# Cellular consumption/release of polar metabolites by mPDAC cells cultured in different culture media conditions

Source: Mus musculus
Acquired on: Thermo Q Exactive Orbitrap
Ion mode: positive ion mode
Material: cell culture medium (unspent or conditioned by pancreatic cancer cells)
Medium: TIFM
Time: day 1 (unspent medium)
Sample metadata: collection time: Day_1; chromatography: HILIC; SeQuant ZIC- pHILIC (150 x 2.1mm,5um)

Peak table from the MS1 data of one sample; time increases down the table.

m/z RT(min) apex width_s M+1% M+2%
85.066 3.53 2.7e5 7 - -
204.124 3.53 2.6e5 13 - -
424.009 3.53 2.6e5 11 - -
166.109 3.53 2.6e5 22 - -
216.327 3.53 2.6e5 7 - -
523.470 3.53 2.4e5 6 - -
117.447 3.53 2.4e5 7 - -
165.106 3.53 2.4e5 8 - -
143.082 3.53 2.4e5 26 - -
188.445 3.53 2.4e5 6 - -
256.782 3.53 2.3e5 6 - -
200.165 3.53 2.2e5 11 - -
250.890 3.53 2.1e5 8 - -
384.585 3.53 2.1e5 7 - -
86.420 3.53 2.1e5 7 - -
89.071 3.53 2.1e5 6 - -
130.088 3.53 2.1e5 7 - -
197.555 3.53 2.0e5 8 - -
232.650 3.53 2.0e5 6 - -
144.158 3.53 2.0e5 6 - -
168.776 3.53 2.0e5 6 - -
159.114 3.53 2.0e5 6 - -
149.337 3.53 2.0e5 7 - -
211.764 3.53 2.0e5 7 - -
360.180 3.53 1.9e5 11 - -
128.709 3.53 1.8e5 8 - -
117.451 3.53 1.7e5 6 - -
121.900 3.53 1.7e5 8 - -
301.951 3.53 1.7e5 8 - -
144.102 3.53 1.6e5 47 - -
437.019 3.53 1.6e5 8 - -
302.148 3.53 1.5e5 6 - -
227.563 3.53 1.5e5 5 - -
75.486 3.53 1.5e5 6 - -
156.077 3.53 1.5e5 92 - -
506.439 3.53 1.5e5 7 - -
276.181 3.53 1.4e5 8 - -
94.786 3.53 1.4e5 10 - -
287.221 3.53 1.4e5 11 - -
264.965 3.53 1.3e5 8 - -
